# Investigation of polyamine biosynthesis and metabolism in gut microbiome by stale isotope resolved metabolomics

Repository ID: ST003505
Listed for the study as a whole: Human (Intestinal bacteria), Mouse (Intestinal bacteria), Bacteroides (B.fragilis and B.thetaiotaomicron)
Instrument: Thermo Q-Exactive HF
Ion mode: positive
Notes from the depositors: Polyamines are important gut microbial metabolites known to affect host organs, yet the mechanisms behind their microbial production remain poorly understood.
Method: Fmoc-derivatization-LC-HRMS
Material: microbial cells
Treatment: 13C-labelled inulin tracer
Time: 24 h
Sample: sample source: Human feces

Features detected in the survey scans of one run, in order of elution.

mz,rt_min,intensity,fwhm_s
79.0548,19.53,1.9e6,4
139.1116,19.53,1.5e6,7
101.0964,19.53,1.6e6,3
130.0079,19.53,1.1e6,4
109.1013,19.53,5.8e5,9
98.5124,19.54,7.6e5,2
149.0447,19.55,6.1e5,7
81.0704,19.56,2.2e6,16
129.1274,19.56,8.0e5,6
101.0964,19.57,1.6e6,2
79.0548,19.57,1.8e6,3
98.5123,19.57,7.1e5,8
87.0809,19.58,7.5e5,3
130.9663,19.59,8.1e5,2
149.9773,19.59,6.7e5,50
88.1125,19.60,6.0e5,56
106.9922,19.61,7.1e5,7
120.0236,19.62,1.5e6,12
143.0394,19.62,6.8e5,13
101.0964,19.63,1.5e6,3
130.0079,19.63,1.2e6,8
121.1012,19.63,8.3e5,8
127.1118,19.63,6.2e5,5
97.1015,19.63,6.0e5,8
149.0447,19.64,5.7e5,5
102.1280,19.65,1.3e6,11
127.1117,19.65,7.0e5,2
298.0811,19.65,7.9e5,183
91.0394,19.66,1.9e6,3
101.0963,19.66,1.4e6,1
87.0809,19.66,8.5e5,9
106.9921,19.66,7.5e5,1
81.0704,19.67,2.3e6,12
179.0853,19.67,7.4e5,31
79.0548,19.67,1.9e6,5
113.9638,19.68,9.8e5,11
139.1115,19.68,1.4e6,6
101.0964,19.69,1.6e6,10
143.1429,19.69,8.4e5,19
106.9921,19.69,7.2e5,3
149.0447,19.69,5.9e5,5
79.0548,19.70,1.8e6,4
299.0785,19.70,6.1e5,175
127.1118,19.71,6.7e5,3
102.0916,19.71,5.8e5,2
98.5124,19.72,6.9e5,11
135.1166,19.73,1.3e6,10
130.0079,19.74,1.1e6,2
80.0500,19.74,9.1e5,16
91.0394,19.75,1.8e6,4
115.1119,19.75,1.1e6,4
129.1274,19.75,8.9e5,17
149.0447,19.76,6.0e5,2
139.1116,19.77,1.4e6,9
83.0860,19.79,7.8e5,29
127.1118,19.79,7.3e5,5
111.1170,19.79,5.8e5,43
130.0080,19.79,1.2e6,8
149.0447,19.79,5.9e5,6
87.0809,19.80,8.1e5,5
120.0237,19.81,1.2e6,7
113.9638,19.81,8.7e5,7
108.0530,19.82,9.3e5,2
114.0915,19.83,2.5e6,12
116.0527,19.83,1.8e6,25
128.9508,19.83,1.4e6,3
130.9663,19.83,8.8e5,12
79.0548,19.84,2.0e6,6
135.1167,19.84,1.4e6,2
127.1118,19.84,7.1e5,3
91.0394,19.84,1.9e6,7
121.1012,19.84,8.7e5,10
87.0809,19.85,7.4e5,2
80.0500,19.87,9.4e5,9
113.0962,19.87,5.4e5,27
136.0216,19.87,1.6e6,2
128.9509,19.87,1.3e6,2
120.0237,19.87,1.2e6,12
101.0964,19.88,1.6e6,5
136.0214,19.89,1.6e6,4
113.9638,19.89,8.2e5,4
91.0394,19.90,1.9e6,1
102.0916,19.90,6.0e5,15
81.0704,19.91,2.3e6,9
130.0080,19.91,1.2e6,2
115.1119,19.91,1.1e6,13
106.9922,19.91,7.6e5,17
97.1015,19.91,7.2e5,19
149.0447,19.91,6.4e5,3
95.0859,19.91,6.4e5,20
100.0841,19.91,5.6e5,209
79.0548,19.92,2.0e6,7
91.0394,19.92,2.0e6,4
87.0809,19.92,8.4e5,6
111.1170,19.92,5.9e5,8
135.1167,19.92,1.4e6,6
85.0653,19.92,9.5e5,23
137.1323,19.92,9.5e5,16
121.1012,19.92,8.4e5,9
149.0447,19.93,6.0e5,3
139.1116,19.96,1.4e6,5
102.1280,19.96,1.2e6,12
95.0859,19.96,6.0e5,7
130.0079,19.97,1.2e6,5
87.0809,19.97,8.0e5,3
109.1014,19.97,5.2e5,20
101.0964,19.98,1.6e6,7
113.9638,19.98,8.3e5,4
136.0214,19.99,1.7e6,6
127.1118,19.99,7.5e5,8
143.1429,19.99,8.4e5,11
130.9663,19.99,7.3e5,5
137.0595,19.99,6.4e5,31
143.0394,19.99,6.0e5,8
149.0447,19.99,5.8e5,2
116.0527,20.00,1.7e6,5
135.1167,20.00,1.2e6,3
139.1115,20.04,7.1e5,3
89.0602,20.05,2.0e6,2
99.5126,20.05,2.2e6,3
101.0964,20.05,1.0e6,2
108.5177,20.05,9.1e5,3
143.9588,20.06,5.1e5,2
281.0508,20.35,1.3e6,4
116.0528,20.35,9.2e5,3
143.9589,20.35,7.8e5,3
135.1167,20.40,1.8e6,4
153.1272,20.40,1.7e6,2
81.0704,20.40,1.7e6,4
116.0527,20.40,1.4e6,2
121.1012,20.40,1.3e6,4
279.1587,20.40,1.3e6,4
115.1118,20.40,8.8e5,2
136.0214,20.40,8.4e5,4
137.1323,20.40,7.7e5,1
139.1116,20.40,7.6e5,2
130.9663,20.40,7.6e5,4
129.1274,20.40,7.2e5,2
224.0628,20.40,6.8e5,4
93.0703,20.40,6.6e5,2
298.0811,20.40,6.5e5,4
143.1429,20.40,6.1e5,2
176.9717,20.40,5.4e5,2
299.0613,20.40,2.7e6,4
131.1623,20.40,1.9e6,4
371.1007,20.40,1.7e6,4
115.9642,20.40,1.4e6,4
171.1490,20.40,1.2e6,4
114.0915,20.40,1.2e6,3
143.9588,20.40,1.2e6,2
205.0857,20.40,6.9e5,4
140.9511,20.40,6.8e5,4
184.9853,20.40,6.3e5,2
117.9596,20.40,5.8e5,4
114.9564,20.40,5.6e5,4
214.0893,20.40,5.6e5,4
161.9693,20.40,5.4e5,2
116.0528,20.44,1.3e6,2
130.0079,20.44,9.4e5,4
115.1119,20.44,8.2e5,2
107.0857,20.44,8.1e5,4
106.9922,20.44,8.0e5,4
129.1274,20.44,7.4e5,2
137.1323,20.44,7.2e5,3
93.0703,20.44,6.7e5,2
225.0601,20.44,5.1e5,4
91.0394,20.50,1.6e6,4
81.0704,20.50,1.5e6,2
79.0548,20.50,1.3e6,3
116.0528,20.50,1.3e6,2
101.0964,20.50,1.2e6,3
121.1013,20.50,8.3e5,1
130.9663,20.50,8.1e5,2
115.1119,20.50,8.0e5,2
107.0857,20.50,7.3e5,2
87.0809,20.50,7.0e5,3
129.1274,20.50,6.7e5,2
83.0861,20.50,6.5e5,3
85.0653,20.50,6.4e5,4
176.9717,20.50,6.1e5,3
97.1016,20.50,5.5e5,3
93.0703,20.50,5.3e5,2
121.1013,20.52,6.1e5,3
89.0601,20.61,3.2e6,2
299.0612,20.61,2.7e6,6
91.0393,20.61,2.1e6,4
81.0704,20.61,2.0e6,2
279.1586,20.61,1.5e6,12
131.1622,20.61,1.4e6,4
114.0914,20.61,1.3e6,11
99.5124,20.61,1.1e6,2
106.9922,20.61,8.9e5,11
85.0652,20.61,8.6e5,4
83.0860,20.61,8.6e5,4
130.9662,20.61,8.4e5,8
143.1427,20.61,7.2e5,4
140.9510,20.61,6.7e5,6
143.9587,20.61,5.3e5,4
89.0601,20.64,3.0e6,2
81.0703,20.64,1.8e6,2
79.0547,20.64,1.8e6,4
116.0526,20.64,1.6e6,4
101.0962,20.64,1.5e6,4
121.1011,20.64,1.5e6,13
115.1117,20.64,1.0e6,4
87.0808,20.64,8.4e5,4
129.1272,20.64,8.4e5,4
137.1322,20.64,8.4e5,5
97.1014,20.64,7.0e5,4
93.0701,20.64,6.7e5,4
111.1168,20.64,5.9e5,4
107.0855,20.69,9.2e5,6
93.0701,20.69,6.9e5,3
99.5124,20.69,6.9e5,3
81.0703,20.70,1.8e6,2
79.0547,20.70,1.8e6,2
171.1488,20.70,1.3e6,13
136.0213,20.70,9.0e5,11
85.0652,20.70,8.4e5,6
224.0626,20.70,7.3e5,7
205.0856,20.70,6.7e5,7
298.0811,20.70,6.5e5,7
214.0892,20.70,6.0e5,7
225.0600,20.70,5.6e5,7
299.0613,20.71,2.9e6,7
371.1005,20.71,1.7e6,7
281.0504,20.73,8.6e5,7
89.0601,20.74,1.5e6,3
115.9641,20.74,1.1e6,6
99.5125,20.74,1.0e6,2
116.9720,20.74,5.5e5,6
99.5125,20.78,1.0e6,2
107.0856,20.78,8.6e5,2
93.0702,20.78,6.0e5,2
281.0503,21.40,1.8e6,2
140.9614,21.40,6.4e5,2
143.9588,21.41,2.3e6,2
130.0078,21.41,2.3e6,2
106.9922,21.41,2.1e6,2
184.9853,21.41,1.5e6,2
100.5102,21.41,1.5e6,2
114.9564,21.41,1.4e6,2
140.9510,21.41,1.3e6,2
222.9606,21.41,8.8e5,2
98.9617,21.41,8.6e5,2
194.9658,21.41,8.5e5,2
140.9955,21.41,6.8e5,2
153.1272,21.42,2.4e6,1
371.1007,21.42,2.1e6,1
91.0394,21.42,2.1e6,2
279.1588,21.42,1.8e6,1
141.9584,21.42,1.8e6,2
116.0527,21.42,1.7e6,1
171.1489,21.42,1.5e6,1
114.0915,21.42,1.4e6,2
130.9662,21.42,1.3e6,2
121.1012,21.42,1.3e6,2
161.9694,21.42,1.2e6,2
113.9638,21.42,1.1e6,2
139.1116,21.42,1.1e6,1
136.0214,21.42,9.9e5,2
137.1323,21.42,8.8e5,2
205.0858,21.42,8.3e5,1
143.1429,21.42,7.8e5,1
224.0627,21.42,7.3e5,1
298.0813,21.42,7.3e5,1
214.0893,21.42,7.1e5,1
127.1117,21.42,6.0e5,1
225.0601,21.42,5.4e5,1
163.9648,21.42,5.2e5,2
146.9612,21.42,5.1e5,1
194.9656,21.47,5.3e5,1
135.1167,21.48,3.0e6,1
114.0915,21.48,2.1e6,1
281.0507,21.48,1.5e6,2
92.0625,21.48,1.1e6,1
106.0780,21.48,5.1e5,1
371.1008,21.48,3.1e6,2
79.0548,21.48,3.1e6,2
81.0705,21.48,3.0e6,2
91.0394,21.48,2.8e6,2
141.9585,21.48,2.6e6,2
121.1013,21.48,2.3e6,2
116.0528,21.48,2.3e6,2
279.1588,21.48,2.3e6,2
171.1490,21.48,2.1e6,2
101.0964,21.48,2.1e6,2
113.9639,21.48,2.0e6,2
136.0215,21.48,1.5e6,2
107.0857,21.48,1.5e6,2
115.1119,21.48,1.4e6,2
137.1324,21.48,1.4e6,2
83.0861,21.48,1.4e6,2
108.0527,21.48,1.4e6,2
85.0653,21.48,1.3e6,2
139.1116,21.48,1.3e6,2
129.1274,21.48,1.3e6,2
224.0628,21.48,1.2e6,2
87.0809,21.48,1.2e6,2
140.9511,21.48,1.2e6,2
97.1015,21.48,1.1e6,1
205.0858,21.48,1.1e6,2
93.0703,21.48,1.1e6,2
214.0894,21.48,1.1e6,2
298.0814,21.48,9.9e5,2
143.1430,21.48,9.7e5,2
90.0554,21.48,9.7e5,1
300.0604,21.48,9.5e5,2
111.1170,21.48,9.3e5,2
95.0859,21.48,8.5e5,2
391.2838,21.48,8.2e5,2
127.1118,21.48,8.1e5,2
159.9690,21.48,8.1e5,2
299.0787,21.48,8.0e5,2
225.0426,21.48,7.9e5,2
123.1169,21.48,7.5e5,2
109.1014,21.48,7.1e5,2
81.0453,21.48,6.9e5,1
98.5124,21.48,6.9e5,2
87.0446,21.48,6.6e5,2
91.0547,21.48,6.5e5,1
301.0580,21.48,6.4e5,2
181.0645,21.48,6.4e5,2
119.0856,21.48,6.3e5,2
123.0441,21.48,6.3e5,2
121.0649,21.48,5.9e5,2
355.0695,21.48,5.7e5,2
159.0650,21.48,5.7e5,2
113.0963,21.48,5.6e5,2
97.0652,21.48,5.5e5,2
100.0841,21.48,5.4e5,2
271.2628,21.48,5.4e5,2
80.0501,21.48,5.3e5,2
103.0757,21.48,5.1e5,2
88.0762,21.48,5.0e5,2
124.0870,21.48,5.0e5,1
176.0133,21.55,6.1e5,2
129.1274,21.56,8.4e5,2
143.1429,21.56,6.2e5,2
159.9690,21.56,5.7e5,3
136.0214,21.56,9.8e5,2
99.5126,21.57,8.6e5,2
115.9643,21.57,1.3e6,2
137.1324,21.57,1.2e6,3
113.9638,21.57,1.1e6,3
140.9511,21.57,9.1e5,2
131.1624,21.57,7.4e5,2
117.9596,21.57,5.9e5,3
116.9720,21.57,5.4e5,3
121.1011,21.62,1.5e6,2
99.5125,21.63,1.6e6,3
129.1274,21.63,9.6e5,2
111.1170,21.63,6.3e5,2
153.1272,21.64,2.5e6,5
81.0704,21.64,2.5e6,2
141.9585,21.64,1.6e6,3
115.9642,21.64,1.5e6,5
136.0214,21.64,1.2e6,4
113.9638,21.64,1.0e6,3
298.0814,21.64,8.9e5,5
93.0703,21.64,8.9e5,5
205.0857,21.64,8.9e5,5
116.9720,21.64,5.7e5,5
100.5103,21.64,5.5e5,5
108.5177,21.64,5.5e5,4
159.9690,21.64,5.4e5,3
91.0394,21.64,2.4e6,5
79.0548,21.64,2.3e6,5
116.0528,21.64,1.9e6,5
279.1588,21.64,1.9e6,5
101.0964,21.64,1.9e6,4
114.0915,21.64,1.7e6,3
121.1013,21.64,1.7e6,3
115.1119,21.64,1.3e6,5
139.1116,21.64,1.1e6,5
83.0861,21.64,1.1e6,5
85.0653,21.64,1.0e6,5
87.0809,21.64,1.0e6,4
143.1429,21.64,8.6e5,5
97.1016,21.64,8.5e5,5
140.9510,21.64,8.5e5,3
127.1118,21.64,6.7e5,5
117.9596,21.64,6.0e5,5
146.9612,21.64,5.9e5,5
113.0963,21.64,5.9e5,5
159.0650,21.64,5.1e5,5
176.9717,21.65,8.1e5,5
143.9589,21.65,7.7e5,5
176.0133,21.65,7.2e5,4
95.0859,21.65,6.2e5,5
391.2837,21.65,5.9e5,5
135.1167,21.66,2.3e6,3
171.1490,21.66,1.6e6,5
224.0628,21.66,9.4e5,5
214.0894,21.66,8.2e5,5
300.0603,21.66,7.3e5,4
299.0786,21.66,6.2e5,5
225.0426,21.66,5.9e5,5
87.0445,21.66,5.3e5,5
301.0580,21.66,5.2e5,4
